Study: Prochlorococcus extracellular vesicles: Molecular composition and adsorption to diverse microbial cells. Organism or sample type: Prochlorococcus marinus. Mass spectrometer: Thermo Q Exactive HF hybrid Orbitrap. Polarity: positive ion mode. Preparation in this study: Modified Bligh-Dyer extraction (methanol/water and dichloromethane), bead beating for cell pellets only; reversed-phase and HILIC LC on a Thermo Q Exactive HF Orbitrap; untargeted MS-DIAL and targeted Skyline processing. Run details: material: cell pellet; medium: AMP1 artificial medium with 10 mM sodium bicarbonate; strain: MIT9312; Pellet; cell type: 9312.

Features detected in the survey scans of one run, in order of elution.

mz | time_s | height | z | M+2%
438.379 | 294 | 1.1e5 | - | -
141.055 | 294 | 8.5e4 | - | -
482.405 | 294 | 6.7e4 | - | -
352.201 | 294 | 6.3e4 | - | -
192.124 | 294 | 5.6e4 | - | -
532.203 | 295 | 6.6e4 | - | -
124.041 | 295 | 6.2e4 | - | -
555.318 | 295 | 5.9e4 | - | -
188.038 | 297 | 7.6e4 | - | -
300.192 | 297 | 6.6e4 | - | -
140.681 | 298 | 7.8e4 | - | -
141.547 | 298 | 7.3e4 | - | -
449.147 | 300 | 3.3e5 | - | -
120.102 | 300 | 1.3e5 | - | -
127.039 | 300 | 1.1e5 | - | -
463.163 | 300 | 1.0e5 | - | -
443.334 | 300 | 6.7e4 | - | -
494.043 | 300 | 6.1e4 | - | -
336.165 | 300 | 6.1e4 | - | -
399.308 | 300 | 6.0e4 | - | -
104.107 | 300 | 5.9e4 | - | -
259.255 | 300 | 5.8e4 | - | -
181.102 | 300 | 5.6e4 | - | -
234.918 | 301 | 3.6e5 | - | -
531.201 | 301 | 3.1e5 | - | -
221.128 | 301 | 1.4e5 | - | -
251.173 | 301 | 8.1e4 | - | -
223.977 | 302 | 9.7e4 | - | -
112.062 | 302 | 7.5e4 | - | -
215.175 | 303 | 8.0e4 | - | -
587.453 | 304 | 1.4e5 | - | -
384.156 | 305 | 9.2e4 | - | -
111.056 | 305 | 3.3e5 | - | -
274.910 | 305 | 2.5e5 | - | -
129.102 | 305 | 1.7e5 | - | -
150.107 | 305 | 1.2e5 | - | -
273.167 | 305 | 8.9e4 | - | -
290.884 | 305 | 8.9e4 | - | -
146.925 | 305 | 6.3e4 | - | -
135.097 | 305 | 6.1e4 | - | -
380.875 | 305 | 6.0e4 | - | -
395.363 | 305 | 5.9e4 | - | -
181.133 | 305 | 5.4e4 | - | -
84.081 | 306 | 1.2e5 | - | -
169.072 | 306 | 8.2e4 | - | -
127.123 | 307 | 1.1e5 | - | -
172.072 | 307 | 5.4e4 | - | -
405.135 | 308 | 1.3e5 | - | -
208.119 | 308 | 5.4e4 | - | -
374.142 | 311 | 9.9e4 | - | -
352.160 | 315 | 3.7e5 | - | -
124.041 | 315 | 8.2e4 | - | -
268.104 | 318 | 2.3e5 | - | -
255.207 | 319 | 1.4e5 | - | -
353.163 | 319 | 5.5e4 | - | -
186.185 | 323 | 7.6e4 | - | -
251.991 | 323 | 7.1e4 | - | -
134.118 | 324 | 1.3e5 | - | -
119.035 | 326 | 1.1e5 | - | -
137.059 | 327 | 6.0e5 | - | -
386.042 | 327 | 2.9e5 | - | -
160.062 | 327 | 1.1e5 | - | -
241.155 | 327 | 1.0e5 | - | -
177.088 | 328 | 2.4e5 | - | -
447.095 | 328 | 1.0e5 | - | -
347.150 | 328 | 8.6e4 | - | -
258.170 | 329 | 3.2e5 | 1 | -
192.062 | 329 | 5.9e4 | - | -
285.106 | 330 | 5.4e4 | - | -
142.123 | 331 | 8.1e4 | - | -
217.119 | 331 | 5.6e4 | - | -
116.107 | 333 | 3.1e5 | - | -
526.149 | 333 | 5.5e4 | - | -
124.041 | 334 | 7.4e4 | - | -
610.184 | 334 | 5.5e4 | - | -
203.184 | 335 | 2.7e5 | - | -
415.211 | 335 | 8.6e4 | - | -
178.072 | 335 | 7.4e4 | - | -
188.958 | 335 | 5.4e4 | - | -
353.936 | 338 | 6.4e5 | - | -
105.043 | 338 | 3.8e5 | - | -
145.097 | 338 | 2.4e5 | - | -
250.892 | 338 | 1.4e5 | - | -
215.125 | 338 | 1.3e5 | - | -
208.170 | 338 | 7.1e4 | - | -
146.925 | 338 | 6.9e4 | - | -
231.116 | 338 | 5.9e4 | - | -
101.035 | 338 | 5.7e4 | - | -
139.123 | 339 | 3.1e5 | - | -
164.093 | 339 | 2.2e5 | - | -
167.079 | 339 | 2.0e5 | - | -
188.093 | 339 | 1.8e5 | - | -
185.115 | 339 | 1.4e5 | - | -
190.051 | 339 | 1.4e5 | - | -
86.080 | 339 | 5.5e4 | - | -
102.075 | 339 | 5.5e4 | - | -
139.062 | 339 | 5.5e4 | - | -
181.134 | 339 | 5.4e4 | - | -
193.134 | 340 | 1.2e5 | - | -
223.192 | 340 | 9.9e4 | - | -
376.319 | 340 | 7.4e4 | - | -
150.128 | 340 | 6.5e4 | - | -
216.124 | 340 | 6.3e4 | - | -
377.004 | 341 | 8.4e4 | - | -
218.103 | 341 | 7.6e4 | - | -
197.128 | 341 | 6.1e4 | - | -
350.327 | 341 | 5.8e4 | - | -
211.119 | 341 | 5.8e4 | - | -
263.124 | 342 | 5.8e4 | - | -
432.238 | 343 | 6.2e4 | - | -
167.154 | 345 | 1.6e5 | - | -
153.139 | 345 | 9.5e4 | - | -
214.108 | 345 | 6.6e4 | - | -
405.200 | 346 | 2.1e5 | - | -
400.244 | 346 | 9.4e4 | - | -
406.343 | 346 | 8.5e4 | - | -
391.285 | 347 | 6.4e4 | - | -
152.118 | 347 | 5.4e4 | - | -
405.110 | 348 | 6.8e4 | - | -
399.251 | 348 | 6.5e4 | - | -
223.180 | 349 | 8.3e4 | - | -
237.233 | 350 | 9.5e4 | - | -
452.147 | 351 | 1.4e5 | - | -
300.192 | 351 | 6.8e4 | - | -
555.318 | 351 | 6.2e4 | - | -
294.155 | 352 | 1.7e5 | - | -
140.681 | 352 | 6.2e4 | - | -
141.547 | 352 | 6.2e4 | - | -
245.201 | 353 | 1.6e5 | - | -
228.196 | 353 | 1.1e5 | - | -
411.989 | 353 | 8.0e4 | - | -
392.098 | 353 | 6.8e4 | - | -
183.088 | 353 | 6.6e4 | - | -
288.944 | 353 | 6.2e4 | - | -
395.363 | 353 | 5.6e4 | - | -
198.149 | 353 | 5.5e4 | - | -
338.342 | 354 | 2.3e5 | - | -
452.395 | 354 | 1.0e5 | - | -
115.123 | 355 | 1.2e5 | - | -
181.170 | 357 | 4.6e5 | - | -
166.072 | 357 | 1.4e5 | - | -
252.207 | 357 | 1.0e5 | - | -
208.939 | 357 | 7.5e4 | - | -
114.055 | 357 | 7.3e4 | - | -
84.081 | 357 | 5.6e4 | - | -
413.141 | 358 | 7.7e4 | - | -
197.080 | 359 | 2.3e5 | - | -
172.170 | 359 | 1.6e5 | - | -
152.057 | 359 | 1.6e5 | - | -
234.039 | 359 | 1.1e5 | - | -
259.091 | 359 | 9.5e4 | - | -
285.030 | 359 | 6.4e4 | - | -
139.098 | 360 | 3.8e5 | - | -
323.057 | 360 | 7.4e4 | - | -
238.191 | 360 | 6.2e4 | - | -
388.254 | 360 | 6.0e4 | - | -
94.546 | 361 | 5.4e4 | - | -
181.059 | 363 | 3.7e5 | - | -
143.120 | 363 | 1.2e5 | - | -
182.173 | 363 | 6.6e4 | - | -
194.067 | 364 | 2.4e5 | - | -
354.337 | 364 | 9.5e4 | - | -
380.875 | 364 | 6.0e4 | - | -
162.076 | 367 | 8.0e4 | - | -
314.092 | 369 | 2.8e5 | - | -
494.043 | 369 | 5.7e4 | - | -
212.164 | 370 | 1.1e5 | - | -
160.133 | 373 | 1.4e5 | - | -
201.160 | 377 | 1.5e5 | - | -
98.097 | 379 | 1.1e5 | - | -
134.118 | 380 | 4.2e5 | - | -
423.183 | 381 | 1.1e5 | - | -
163.076 | 381 | 6.3e4 | - | -
530.143 | 381 | 6.3e4 | - | -
309.131 | 381 | 5.7e4 | - | -
103.055 | 382 | 5.5e4 | - | -
206.025 | 382 | 5.4e4 | - | -
165.139 | 383 | 6.1e4 | - | -
195.149 | 383 | 6.0e4 | - | -
144.081 | 385 | 7.8e4 | - | -
169.091 | 386 | 5.9e4 | - | -
194.128 | 387 | 5.9e4 | - | -
121.084 | 389 | 8.9e4 | - | -
174.137 | 391 | 3.0e5 | - | -
128.131 | 392 | 1.5e5 | - | -
175.108 | 393 | 5.9e4 | - | -
210.160 | 395 | 1.1e5 | - | -
244.210 | 395 | 9.1e4 | - | -
126.077 | 395 | 8.1e4 | - | -
120.066 | 395 | 5.5e4 | - | -
229.191 | 396 | 2.4e5 | - | -
199.180 | 397 | 4.1e5 | 1 | -
200.033 | 397 | 6.1e4 | - | -
211.144 | 404 | 8.6e4 | - | -
172.976 | 405 | 7.8e4 | - | -
112.076 | 405 | 7.6e4 | - | -
440.172 | 405 | 6.3e4 | - | -
439.101 | 406 | 9.0e4 | - | -
112.062 | 406 | 5.8e4 | - | -
119.120 | 408 | 1.1e5 | - | -
257.150 | 410 | 7.6e4 | - | -
214.108 | 410 | 5.8e4 | - | -
231.116 | 412 | 5.6e4 | - | -
114.066 | 413 | 5.2e5 | - | -
141.077 | 413 | 1.2e5 | - | -
240.142 | 413 | 6.7e4 | - | -
137.107 | 413 | 5.8e4 | - | -
149.023 | 413 | 5.7e4 | - | -
170.117 | 414 | 7.4e4 | - | -
256.059 | 415 | 5.4e4 | - | -
86.097 | 416 | 5.5e4 | - | -
124.051 | 416 | 5.4e4 | - | -
128.071 | 417 | 8.9e4 | - | -
141.085 | 418 | 7.2e4 | - | -
130.159 | 419 | 3.4e5 | - | -
211.119 | 419 | 6.7e4 | - | -
208.064 | 419 | 3.2e5 | - | -
405.109 | 419 | 6.0e4 | - | -
120.973 | 419 | 5.8e4 | - | -
259.255 | 419 | 5.5e4 | - | -
89.080 | 420 | 5.7e4 | - | -
331.223 | 421 | 1.9e5 | - | -
144.066 | 421 | 1.7e5 | - | -
226.211 | 421 | 1.1e5 | - | -
294.155 | 422 | 1.2e5 | - | -
230.046 | 422 | 7.4e4 | - | -
111.067 | 423 | 2.2e5 | - | -
156.102 | 423 | 5.5e4 | - | -
250.080 | 425 | 2.8e5 | - | -
228.098 | 425 | 2.1e5 | - | -
381.110 | 425 | 2.1e5 | - | -
245.186 | 425 | 1.4e5 | - | -
154.086 | 425 | 5.6e4 | - | -
162.095 | 426 | 7.0e4 | - | -
88.051 | 428 | 3.8e5 | - | -
194.048 | 428 | 8.1e4 | - | -
236.128 | 428 | 7.3e4 | - | -
455.189 | 428 | 6.8e4 | - | -
205.056 | 428 | 5.4e4 | - | -
373.094 | 429 | 1.2e5 | - | -
207.018 | 429 | 1.2e5 | - | -
138.078 | 429 | 8.9e4 | - | -
323.056 | 429 | 6.5e4 | - | -
183.113 | 429 | 5.6e4 | - | -
228.207 | 430 | 1.5e5 | - | -
463.163 | 430 | 1.4e5 | - | -
445.166 | 433 | 1.3e5 | - | -
339.141 | 433 | 6.5e4 | - | -
450.150 | 433 | 5.3e4 | - | -
130.050 | 437 | 8.9e4 | - | -
126.077 | 437 | 7.7e4 | - | -
192.088 | 437 | 7.0e4 | - | -
196.144 | 437 | 6.7e4 | - | -
308.175 | 437 | 5.8e4 | - | -
175.059 | 439 | 1.0e5 | - | -
182.077 | 439 | 8.2e4 | - | -
134.033 | 440 | 6.3e5 | - | -
144.102 | 440 | 2.3e5 | - | -
143.081 | 440 | 1.4e5 | - | -
150.006 | 440 | 8.2e4 | - | -
152.071 | 440 | 6.6e4 | - | -
209.013 | 440 | 6.2e4 | - | -
208.119 | 440 | 5.6e4 | - | -
223.094 | 440 | 4.0e5 | - | -
367.094 | 440 | 2.3e5 | - | -
139.087 | 440 | 2.3e5 | 1 | -
113.108 | 440 | 1.4e5 | - | -
113.048 | 440 | 1.1e5 | - | -
126.092 | 440 | 8.8e4 | - | -
208.181 | 440 | 8.3e4 | - | -
152.118 | 440 | 7.6e4 | - | -
152.093 | 440 | 7.0e4 | - | -
154.072 | 440 | 6.3e4 | - | -
107.049 | 440 | 5.6e4 | - | -
252.157 | 442 | 6.3e4 | - | -
127.073 | 443 | 1.3e5 | - | -
102.055 | 444 | 2.9e5 | - | -
142.086 | 444 | 6.7e4 | - | -
275.099 | 445 | 8.0e4 | - | -
102.092 | 446 | 3.2e5 | - | -
208.021 | 446 | 1.2e5 | - | -
264.159 | 446 | 5.7e4 | - | -
236.164 | 447 | 6.6e4 | - | -
160.097 | 447 | 5.8e4 | - | -
96.064 | 448 | 9.1e4 | - | -
112.062 | 448 | 6.3e4 | - | -
232.119 | 449 | 7.2e4 | - | -
227.065 | 450 | 4.9e5 | 1 | -
205.083 | 450 | 2.0e5 | - | -
610.184 | 450 | 6.0e4 | - | -
130.061 | 451 | 1.4e5 | - | -
202.013 | 451 | 1.4e5 | - | -
165.054 | 451 | 1.4e5 | - | -
111.075 | 451 | 1.1e5 | - | -
304.163 | 451 | 7.1e4 | - | -
126.077 | 452 | 8.9e4 | - | -
126.896 | 452 | 8.0e4 | - | -
183.143 | 452 | 7.3e4 | - | -
349.088 | 452 | 6.6e4 | - | -
267.045 | 452 | 6.4e4 | - | -
182.173 | 452 | 6.0e4 | - | -
172.109 | 452 | 5.6e4 | - | -
157.108 | 453 | 1.8e5 | - | -
206.104 | 453 | 1.0e5 | - | -
234.134 | 453 | 9.5e4 | - | -
208.119 | 453 | 6.4e4 | - | -
154.097 | 454 | 4.0e5 | - | -
149.082 | 454 | 3.6e5 | - | -
138.066 | 454 | 3.3e5 | - | -
150.103 | 454 | 3.2e5 | - | -
175.098 | 454 | 3.0e5 | - | -
166.098 | 454 | 2.6e5 | - | -
165.114 | 454 | 2.3e5 | - | -
127.062 | 454 | 2.1e5 | - | -
99.092 | 454 | 2.0e5 | - | -
309.041 | 454 | 1.9e5 | - | -
193.109 | 454 | 1.6e5 | - | -
123.092 | 454 | 1.5e5 | - | -
191.093 | 454 | 1.4e5 | - | -
150.066 | 454 | 1.3e5 | - | -
162.103 | 454 | 1.3e5 | - | -
161.082 | 454 | 1.2e5 | - | -
189.114 | 454 | 1.1e5 | - | -
268.079 | 454 | 9.4e4 | - | -
207.124 | 454 | 9.3e4 | - | -
84.081 | 454 | 8.4e4 | - | -
183.124 | 454 | 7.5e4 | - | -
196.108 | 454 | 7.0e4 | - | -
197.103 | 454 | 6.8e4 | - | -
149.071 | 454 | 6.4e4 | - | -
209.103 | 454 | 6.1e4 | - | -
113.071 | 455 | 6.3e5 | - | -
125.108 | 455 | 5.8e5 | - | -
125.071 | 455 | 5.6e5 | - | -
125.082 | 455 | 5.4e5 | - | -
138.103 | 455 | 3.1e5 | - | -
134.071 | 455 | 2.0e5 | - | -
127.050 | 455 | 1.9e5 | - | -
84.056 | 455 | 1.5e5 | - | -
155.093 | 455 | 1.4e5 | - | -
177.077 | 455 | 1.3e5 | - | -
182.092 | 455 | 9.7e4 | - | -
154.061 | 455 | 7.7e4 | - | -
153.063 | 455 | 7.1e4 | - | -
180.138 | 455 | 6.4e4 | - | -
164.118 | 455 | 6.1e4 | - | -
184.108 | 456 | 9.2e4 | - | -
140.046 | 457 | 4.2e5 | - | -
124.898 | 457 | 8.4e4 | - | -
187.108 | 458 | 2.0e5 | - | -
113.035 | 458 | 1.3e5 | - | -
183.064 | 458 | 1.1e5 | - | -
141.029 | 458 | 8.5e4 | - | -
192.124 | 458 | 6.3e4 | - | -
87.056 | 459 | 4.4e5 | - | -
135.067 | 459 | 1.4e5 | - | -
127.098 | 459 | 1.3e5 | - | -
108.056 | 459 | 1.1e5 | - | -
205.108 | 459 | 9.4e4 | - | -
123.075 | 459 | 8.8e4 | - | -
194.104 | 459 | 8.3e4 | - | -
229.141 | 459 | 7.1e4 | - | -
137.082 | 460 | 5.0e5 | - | -
163.098 | 460 | 4.7e5 | 1 | -
204.049 | 460 | 1.9e5 | - | -
202.109 | 460 | 1.9e5 | - | -
181.108 | 460 | 1.9e5 | - | -
186.124 | 460 | 1.9e5 | - | -
113.082 | 460 | 1.8e5 | - | -
165.077 | 460 | 1.5e5 | - | -
156.077 | 460 | 1.4e5 | - | -
395.125 | 460 | 1.4e5 | - | -
151.087 | 460 | 9.9e4 | - | -
107.061 | 460 | 8.0e4 | - | -
216.124 | 460 | 8.0e4 | - | -
211.119 | 460 | 6.8e4 | - | -
391.284 | 460 | 6.0e4 | - | -
198.124 | 460 | 5.7e4 | - | -
178.109 | 460 | 1.5e5 | - | -
187.098 | 460 | 8.3e4 | - | -
134.079 | 460 | 8.2e4 | - | -
588.456 | 460 | 6.7e4 | - | -
200.093 | 460 | 6.6e4 | - | -
225.982 | 461 | 1.5e5 | - | -
213.123 | 461 | 8.1e4 | - | -
181.097 | 461 | 6.7e4 | - | -
227.980 | 462 | 1.4e5 | - | -
156.991 | 462 | 5.6e4 | - | -
388.254 | 463 | 5.5e4 | - | -
337.983 | 464 | 6.7e4 | - | -
125.090 | 466 | 1.0e5 | - | -
173.129 | 467 | 6.6e4 | - | -
154.086 | 467 | 5.6e4 | - | -
531.201 | 469 | 3.7e5 | 1 | -
152.082 | 469 | 3.4e5 | - | -
100.087 | 469 | 2.2e5 | - | -
257.074 | 469 | 1.4e5 | - | -
155.129 | 469 | 1.1e5 | - | -
159.113 | 469 | 9.2e4 | - | -
183.160 | 469 | 9.0e4 | - | -
